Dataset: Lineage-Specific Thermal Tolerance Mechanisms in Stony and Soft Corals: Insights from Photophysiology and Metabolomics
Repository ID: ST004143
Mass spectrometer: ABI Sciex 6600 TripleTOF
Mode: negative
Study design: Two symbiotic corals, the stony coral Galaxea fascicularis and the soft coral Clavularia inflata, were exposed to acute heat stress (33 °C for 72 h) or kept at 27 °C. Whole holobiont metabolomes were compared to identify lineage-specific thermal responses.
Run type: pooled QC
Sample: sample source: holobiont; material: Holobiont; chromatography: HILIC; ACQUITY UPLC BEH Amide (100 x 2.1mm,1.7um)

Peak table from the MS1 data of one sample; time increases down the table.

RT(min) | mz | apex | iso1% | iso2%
0.33 | 805.163 | 1.3e7 | 52 | -
0.33 | 519.001 | 1.2e7 | - | -
0.33 | 512.013 | 1.2e7 | - | -
0.33 | 483.034 | 1.1e7 | - | -
0.33 | 395.904 | 1.0e7 | - | -
0.33 | 448.056 | 9.9e6 | - | -
0.33 | 394.906 | 9.7e6 | - | -
0.33 | 118.919 | 9.5e6 | - | -
0.33 | 711.321 | 8.1e6 | - | -
0.33 | 414.133 | 8.0e6 | - | -
0.33 | 701.216 | 7.7e6 | - | -
0.33 | 835.146 | 6.8e6 | - | -
0.33 | 841.139 | 6.7e6 | - | -
0.33 | 85.022 | 6.3e6 | - | -
0.33 | 412.125 | 6.0e6 | - | -
0.33 | 516.005 | 6.0e6 | - | -
0.33 | 344.339 | 5.9e6 | - | -
0.33 | 521.043 | 5.9e6 | - | -
0.33 | 296.087 | 5.6e6 | - | -
0.33 | 393.078 | 5.5e6 | - | -
0.33 | 85.244 | 3.2e6 | - | -
0.34 | 308.375 | 1.3e7 | - | -
0.34 | 334.977 | 1.2e7 | - | -
0.34 | 444.004 | 1.2e7 | - | -
0.34 | 459.995 | 8.5e6 | - | -
0.34 | 341.663 | 8.1e6 | - | -
0.34 | 460.994 | 7.9e6 | - | -
0.34 | 494.995 | 7.3e6 | - | -
0.34 | 426.593 | 6.6e6 | - | -
0.34 | 318.351 | 5.4e6 | - | -
0.34 | 425.596 | 5.1e6 | - | -
0.34 | 445.078 | 4.4e6 | - | -
0.35 | 246.052 | 1.1e7 | - | -
0.35 | 703.214 | 7.5e6 | - | -
0.35 | 780.274 | 7.5e6 | - | -
0.35 | 323.042 | 6.7e6 | - | -
0.35 | 415.127 | 6.3e6 | - | -
0.35 | 504.162 | 5.0e6 | - | -
0.36 | 155.035 | 1.3e7 | - | -
0.36 | 128.968 | 1.1e7 | - | -
0.36 | 361.104 | 9.3e6 | - | -
0.37 | 475.010 | 1.6e7 | - | -
0.37 | 390.131 | 1.4e7 | - | -
0.37 | 306.062 | 1.2e7 | - | -
0.37 | 617.210 | 1.0e7 | - | -
0.37 | 492.163 | 6.9e6 | - | -
0.37 | 173.046 | 6.9e6 | - | -
0.37 | 357.120 | 6.2e6 | - | -
0.37 | 446.122 | 5.2e6 | - | -
0.37 | 230.057 | 4.8e6 | - | -
0.37 | 304.094 | 3.7e6 | - | -
0.39 | 98.025 | 1.6e7 | - | -
0.39 | 200.986 | 1.5e7 | - | -
0.39 | 299.105 | 1.3e7 | - | -
0.39 | 285.088 | 1.3e7 | - | -
0.39 | 312.099 | 1.2e7 | - | -
0.39 | 253.062 | 1.2e7 | - | -
0.39 | 545.190 | 1.1e7 | - | -
0.39 | 677.232 | 1.0e7 | - | -
0.39 | 500.142 | 9.6e6 | - | -
0.39 | 291.099 | 9.3e6 | - | -
0.39 | 629.942 | 8.9e6 | - | -
0.39 | 251.068 | 8.0e6 | - | -
0.39 | 607.450 | 6.7e6 | - | -
0.39 | 186.031 | 5.7e6 | - | -
0.39 | 314.213 | 4.2e6 | - | -
0.39 | 266.086 | 4.0e6 | - | -
0.40 | 334.105 | 1.5e7 | - | -
0.40 | 442.137 | 1.4e7 | - | -
0.40 | 245.057 | 1.3e7 | - | -
0.40 | 163.015 | 1.3e7 | - | -
0.40 | 448.136 | 1.1e7 | - | -
0.40 | 230.997 | 1.1e7 | - | -
0.40 | 544.256 | 7.6e6 | - | -
0.40 | 544.424 | 7.4e6 | - | -
0.40 | 407.110 | 7.1e6 | - | -
0.40 | 344.125 | 6.6e6 | - | -
0.40 | 420.105 | 6.4e6 | - | -
0.40 | 288.063 | 4.9e6 | - | -
0.40 | 258.008 | 4.4e6 | - | -
0.40 | 319.057 | 3.6e6 | - | -
0.41 | 115.030 | 1.5e7 | - | -
0.41 | 227.083 | 1.5e7 | - | -
0.41 | 467.131 | 1.4e7 | - | -
0.41 | 282.968 | 1.3e7 | - | -
0.41 | 557.319 | 1.2e7 | - | -
0.41 | 374.904 | 1.2e7 | - | -
0.41 | 552.184 | 1.2e7 | - | -
0.41 | 473.156 | 1.1e7 | - | -
0.41 | 208.052 | 1.1e7 | - | -
0.41 | 173.036 | 1.1e7 | - | -
0.41 | 187.051 | 9.7e6 | - | -
0.41 | 566.200 | 8.8e6 | - | -
0.41 | 624.205 | 8.0e6 | - | -
0.41 | 298.083 | 7.8e6 | - | -
0.41 | 328.130 | 7.6e6 | - | -
0.41 | 270.089 | 5.8e6 | - | -
0.41 | 159.020 | 4.5e6 | - | -
0.41 | 573.184 | 3.2e6 | - | -
0.42 | 219.041 | 1.4e7 | - | -
0.42 | 283.120 | 1.4e7 | - | -
0.42 | 261.052 | 7.8e6 | - | -
0.42 | 145.041 | 7.7e6 | - | -
0.42 | 264.140 | 5.9e6 | - | -
0.42 | 559.168 | 3.9e6 | - | -
0.42 | 282.910 | 3.0e6 | - | -
0.43 | 350.136 | 1.6e7 | - | -
0.43 | 591.195 | 1.6e7 | 36 | -
0.43 | 578.199 | 1.4e7 | 37 | -
0.43 | 252.088 | 1.1e7 | - | -
0.43 | 489.362 | 1.0e7 | - | -
0.43 | 401.245 | 1.0e7 | 37 | -
0.43 | 605.210 | 9.8e6 | 31 | -
0.43 | 159.981 | 8.8e6 | - | -
0.43 | 569.319 | 8.0e6 | - | -
0.43 | 106.030 | 6.0e6 | - | -
0.43 | 137.025 | 5.9e6 | - | -
0.43 | 198.077 | 5.2e6 | - | -
0.43 | 280.913 | 5.1e6 | - | -
0.43 | 90.035 | 4.5e6 | - | -
0.43 | 213.067 | 3.7e6 | - | -
0.43 | 187.015 | 3.1e6 | - | -
0.44 | 417.210 | 1.5e7 | - | -
0.44 | 278.146 | 1.4e7 | - | -
0.44 | 282.186 | 1.2e7 | - | -
0.44 | 248.093 | 1.1e7 | - | -
0.44 | 122.013 | 9.7e6 | - | -
0.44 | 353.216 | 9.3e6 | - | -
0.44 | 110.001 | 8.9e6 | - | -
0.44 | 244.109 | 8.5e6 | - | -
0.44 | 485.283 | 8.1e6 | - | -
0.44 | 82.006 | 7.9e6 | - | -
0.44 | 250.125 | 7.9e6 | - | -
0.44 | 421.299 | 7.3e6 | - | -
0.44 | 577.285 | 6.5e6 | - | -
0.44 | 322.104 | 5.6e6 | - | -
0.44 | 366.131 | 5.5e6 | - | -
0.44 | 176.072 | 4.1e6 | - | -
0.44 | 160.004 | 3.7e6 | - | -
0.44 | 118.030 | 3.4e6 | - | -
0.44 | 226.830 | 3.0e6 | - | -
0.45 | 125.024 | 1.1e7 | - | -
0.45 | 84.009 | 9.9e6 | - | -
0.45 | 236.068 | 9.8e6 | - | -
0.45 | 441.152 | 9.8e6 | - | -
0.45 | 80.014 | 8.0e6 | - | -
0.45 | 131.025 | 7.1e6 | - | -
0.45 | 288.099 | 5.7e6 | - | -
0.45 | 113.037 | 5.1e6 | - | -
0.45 | 183.012 | 4.8e6 | - | -
0.45 | 328.898 | 4.4e6 | - | -
0.45 | 647.185 | 4.2e6 | - | -
0.45 | 167.048 | 3.9e6 | - | -
0.45 | 264.099 | 3.5e6 | - | -
0.45 | 550.167 | 3.0e6 | - | -
0.45 | 374.099 | 2.4e6 | - | -
0.46 | 186.041 | 1.2e7 | - | -
0.46 | 309.073 | 1.2e7 | - | -
0.46 | 423.014 | 1.2e7 | 24 | -
0.46 | 120.015 | 1.1e7 | - | -
0.46 | 166.058 | 7.1e6 | - | -
0.46 | 353.054 | 6.1e6 | - | -
0.46 | 776.262 | 4.7e6 | - | -
0.46 | 509.331 | 4.4e6 | - | -
0.46 | 493.300 | 4.3e6 | - | -
0.46 | 393.094 | 3.6e6 | - | -
0.46 | 274.083 | 3.3e6 | - | -
0.46 | 301.081 | 3.1e6 | - | -
0.46 | 481.300 | 2.7e6 | - | -
0.46 | 785.198 | 2.5e6 | - | -
0.47 | 427.136 | 1.4e7 | 21 | -
0.47 | 169.051 | 1.1e7 | - | -
0.47 | 303.099 | 9.4e6 | - | -
0.47 | 199.061 | 8.3e6 | - | -
0.47 | 451.061 | 7.3e6 | 41 | -
0.47 | 169.014 | 5.2e6 | - | -
0.47 | 109.030 | 5.1e6 | - | -
0.47 | 275.023 | 4.5e6 | - | -
0.47 | 273.088 | 3.7e6 | - | -
0.47 | 181.014 | 3.6e6 | - | -
0.48 | 449.064 | 1.5e7 | 39 | -
0.48 | 450.063 | 1.5e7 | 43 | -
0.48 | 203.002 | 1.4e7 | - | -
0.48 | 519.174 | 1.2e7 | - | -
0.48 | 97.029 | 1.1e7 | - | -
0.48 | 192.067 | 1.1e7 | - | -
0.48 | 448.065 | 8.7e6 | 39 | -
0.48 | 162.020 | 7.2e6 | - | -
0.48 | 271.039 | 7.0e6 | - | -
0.48 | 136.999 | 6.5e6 | - | -
0.48 | 309.153 | 6.5e6 | - | -
0.48 | 206.070 | 6.0e6 | - | -
0.48 | 93.009 | 5.7e6 | - | -
0.48 | 323.169 | 5.2e6 | - | -
0.48 | 134.025 | 4.8e6 | - | -
0.48 | 783.201 | 3.9e6 | - | -
0.48 | 109.004 | 3.8e6 | - | -
0.48 | 425.120 | 3.5e6 | - | -
0.48 | 552.220 | 3.5e6 | - | -
0.50 | 591.430 | 1.5e7 | 31 | -
0.50 | 241.083 | 1.3e7 | - | -
0.50 | 563.200 | 8.5e6 | - | -
0.50 | 577.414 | 7.3e6 | - | -
0.50 | 724.309 | 6.9e6 | - | -
0.50 | 274.003 | 5.3e6 | - | -
0.50 | 287.114 | 4.6e6 | - | -
0.50 | 538.168 | 3.9e6 | - | -
0.50 | 217.098 | 3.2e6 | - | -
0.50 | 117.021 | 2.8e6 | - | -
0.51 | 412.249 | 1.5e7 | - | -
0.51 | 148.040 | 1.4e7 | - | -
0.51 | 91.030 | 1.2e7 | - | -
0.51 | 549.185 | 1.2e7 | - | -
0.51 | 210.077 | 1.0e7 | - | -
0.51 | 586.451 | 9.5e6 | - | -
0.51 | 129.056 | 8.5e6 | - | -
0.51 | 538.205 | 6.2e6 | - | -
0.51 | 94.030 | 5.9e6 | - | -
0.51 | 308.946 | 5.7e6 | - | -
0.51 | 272.068 | 4.4e6 | - | -
0.51 | 141.019 | 4.3e6 | - | -
0.51 | 447.152 | 4.3e6 | - | -
0.51 | 663.252 | 3.8e6 | - | -
0.51 | 364.213 | 3.6e6 | - | -
0.51 | 558.185 | 3.5e6 | - | -
0.51 | 200.056 | 2.7e6 | - | -
0.52 | 332.223 | 1.5e7 | 19 | -
0.52 | 348.218 | 1.4e7 | - | -
0.52 | 302.176 | 1.3e7 | - | -
0.52 | 208.049 | 1.2e7 | - | -
0.52 | 157.041 | 1.2e7 | - | -
0.52 | 252.051 | 1.2e7 | - | -
0.52 | 109.017 | 1.1e7 | - | -
0.52 | 286.181 | 1.1e7 | - | -
0.52 | 173.036 | 9.8e6 | - | -
0.52 | 183.041 | 9.6e6 | - | -
0.52 | 735.237 | 8.7e6 | - | -
0.52 | 153.043 | 8.6e6 | - | -
0.52 | 463.103 | 7.9e6 | - | -
0.52 | 318.110 | 7.6e6 | - | -
0.52 | 133.999 | 7.6e6 | - | -
0.52 | 298.093 | 7.5e6 | - | -
0.52 | 426.229 | 7.1e6 | - | -
0.52 | 113.024 | 5.7e6 | - | -
0.52 | 300.169 | 5.5e6 | - | -
0.52 | 361.115 | 5.2e6 | - | -
0.52 | 178.015 | 4.7e6 | - | -
0.52 | 106.005 | 4.5e6 | - | -
0.52 | 442.190 | 4.3e6 | - | -
0.52 | 362.136 | 3.6e6 | - | -
0.52 | 150.020 | 2.8e6 | - | -
0.53 | 202.062 | 1.4e7 | - | -
0.53 | 498.249 | 1.3e7 | - | -
0.53 | 205.160 | 1.3e7 | - | -
0.53 | 216.078 | 1.1e7 | - | -
0.53 | 294.109 | 9.9e6 | - | -
0.53 | 204.042 | 7.7e6 | - | -
0.53 | 329.126 | 6.6e6 | - | -
0.53 | 304.094 | 5.5e6 | - | -
0.53 | 244.073 | 4.9e6 | - | -
0.53 | 205.026 | 3.6e6 | - | -
0.53 | 199.025 | 3.2e6 | - | -
0.53 | 321.110 | 2.7e6 | - | -
0.54 | 125.991 | 1.5e7 | - | -
0.54 | 277.083 | 1.2e7 | - | -
0.54 | 79.957 | 1.2e7 | - | -
0.54 | 428.244 | 1.1e7 | - | -
0.54 | 464.168 | 1.1e7 | - | -
0.54 | 413.157 | 5.8e6 | - | -
0.54 | 619.190 | 4.4e6 | - | -
0.54 | 702.226 | 4.2e6 | - | -
0.54 | 98.964 | 4.1e6 | - | -
0.54 | 276.099 | 2.8e6 | - | -
0.55 | 408.141 | 1.5e7 | - | -
0.55 | 508.158 | 1.3e7 | - | -
0.55 | 610.189 | 1.2e7 | - | -
0.55 | 285.063 | 1.0e7 | - | -
0.55 | 204.078 | 9.3e6 | - | -
0.55 | 87.009 | 9.2e6 | - | -
0.55 | 260.078 | 7.3e6 | - | -
0.55 | 472.234 | 6.9e6 | - | -
0.55 | 99.009 | 5.7e6 | - | -
0.55 | 484.235 | 4.4e6 | - | -
0.56 | 616.462 | 1.5e7 | - | -
0.56 | 363.120 | 1.5e7 | - | -
0.56 | 348.120 | 1.1e7 | - | -
0.56 | 513.173 | 1.0e7 | - | -
0.56 | 629.272 | 7.1e6 | - | -
0.56 | 775.237 | 7.1e6 | - | -
0.56 | 161.036 | 7.0e6 | - | -
0.56 | 251.068 | 6.6e6 | - | -
0.56 | 494.142 | 5.6e6 | - | -
0.56 | 462.151 | 5.3e6 | - | -
0.56 | 366.094 | 5.2e6 | - | -
0.56 | 204.067 | 4.9e6 | - | -
0.56 | 381.130 | 3.6e6 | - | -
0.56 | 100.934 | 3.5e6 | - | -
0.57 | 155.002 | 1.5e7 | - | -
0.57 | 207.012 | 1.4e7 | - | -
0.57 | 217.062 | 1.1e7 | - | -
0.57 | 276.063 | 1.1e7 | - | -
0.57 | 635.221 | 1.1e7 | - | -
0.57 | 401.111 | 1.0e7 | - | -
0.57 | 432.105 | 9.2e6 | - | -
0.57 | 413.120 | 8.9e6 | - | -
0.57 | 536.154 | 8.6e6 | - | -
0.57 | 850.561 | 8.1e6 | - | -
0.57 | 236.057 | 7.8e6 | - | -
0.57 | 542.240 | 6.5e6 | - | -
0.57 | 531.139 | 5.9e6 | - | -
0.57 | 186.971 | 4.1e6 | - | -
0.57 | 409.126 | 3.9e6 | - | -
0.57 | 183.031 | 3.6e6 | - | -
0.58 | 337.104 | 1.5e7 | - | -
0.58 | 309.110 | 1.4e7 | - | -
0.58 | 156.030 | 1.4e7 | - | -
0.58 | 618.478 | 1.3e7 | - | -
0.58 | 420.105 | 1.1e7 | - | -
0.58 | 112.972 | 1.1e7 | - | -
0.58 | 514.245 | 1.0e7 | - | -
0.58 | 697.298 | 9.8e6 | - | -
0.58 | 197.057 | 9.8e6 | - | -
0.58 | 151.015 | 8.7e6 | - | -
0.58 | 836.545 | 8.3e6 | - | -
0.58 | 577.179 | 8.2e6 | - | -
0.58 | 174.020 | 7.5e6 | - | -
0.58 | 485.142 | 7.4e6 | - | -
0.58 | 291.062 | 7.1e6 | - | -
0.58 | 494.180 | 7.0e6 | - | -
0.58 | 600.245 | 6.8e6 | - | -
0.58 | 290.078 | 6.5e6 | - | -
0.58 | 190.051 | 6.4e6 | - | -
0.58 | 444.239 | 6.1e6 | - | -
0.58 | 574.416 | 5.7e6 | - | -
0.58 | 320.089 | 5.3e6 | - | -
0.58 | 164.035 | 5.3e6 | - | -
0.58 | 194.997 | 5.2e6 | - | -
0.58 | 291.099 | 4.5e6 | - | -
0.58 | 256.083 | 4.3e6 | - | -
0.59 | 544.256 | 1.0e7 | 29 | -
0.59 | 239.031 | 9.2e6 | - | -
0.59 | 232.062 | 8.9e6 | - | -
0.59 | 235.137 | 8.0e6 | - | -
0.59 | 208.062 | 6.8e6 | - | -
0.59 | 308.982 | 5.4e6 | - | -
0.59 | 616.190 | 5.1e6 | - | -
0.59 | 237.113 | 4.1e6 | - | -
0.59 | 299.079 | 4.0e6 | - | -
0.59 | 296.097 | 3.4e6 | - | -
0.61 | 558.235 | 1.5e7 | - | -
0.61 | 525.173 | 1.2e7 | 34 | -
0.61 | 607.426 | 3.7e6 | - | -
0.62 | 781.279 | 8.2e6 | 40 | -
0.62 | 244.083 | 8.0e6 | - | -
0.62 | 821.545 | 7.9e6 | - | -
0.62 | 147.020 | 7.5e6 | - | -
0.62 | 533.189 | 4.1e6 | - | -
0.62 | 906.326 | 3.8e6 | - | -
0.62 | 422.157 | 3.8e6 | - | -
0.63 | 313.104 | 1.2e7 | - | -
0.63 | 238.084 | 1.1e7 | - | -
0.63 | 236.990 | 8.2e6 | - | -
0.63 | 324.109 | 7.0e6 | - | -
0.63 | 437.120 | 6.6e6 | - | -
0.63 | 395.110 | 5.4e6 | - | -
0.63 | 319.094 | 5.2e6 | - | -
0.63 | 295.301 | 4.8e6 | - | -
0.63 | 464.132 | 4.6e6 | - | -
0.63 | 451.012 | 4.4e6 | - | -
0.63 | 118.030 | 3.8e6 | - | -
0.63 | 224.020 | 3.0e6 | - | -
0.64 | 477.126 | 1.2e7 | - | -
0.64 | 211.072 | 1.2e7 | - | -
0.64 | 634.473 | 6.7e6 | - | -
0.64 | 937.514 | 6.6e6 | 72 | -
0.64 | 200.056 | 3.4e6 | - | -
0.64 | 255.063 | 3.3e6 | - | -
0.64 | 453.152 | 3.3e6 | - | -
0.65 | 249.052 | 1.6e7 | - | -
0.65 | 489.310 | 1.4e7 | - | -
0.65 | 505.340 | 1.4e7 | - | -
0.65 | 437.304 | 1.4e7 | - | -
0.65 | 317.089 | 1.4e7 | - | -
0.65 | 256.046 | 1.4e7 | - | -
0.65 | 269.078 | 1.3e7 | - | -
0.65 | 418.263 | 1.2e7 | - | -
0.65 | 421.272 | 1.2e7 | - | -
0.65 | 199.073 | 1.2e7 | - | -
0.65 | 525.082 | 1.1e7 | - | -
0.65 | 429.278 | 1.1e7 | - | -
0.65 | 295.130 | 1.1e7 | - | -
0.65 | 113.044 | 1.1e7 | - | -
0.65 | 271.048 | 1.0e7 | - | -
0.65 | 171.066 | 9.9e6 | - | -
0.65 | 445.309 | 9.9e6 | - | -
0.65 | 274.093 | 8.8e6 | - | -
0.65 | 392.146 | 8.3e6 | - | -
0.65 | 325.104 | 8.1e6 | - | -
0.65 | 328.237 | 7.4e6 | - | -
0.65 | 547.352 | 7.3e6 | - | -
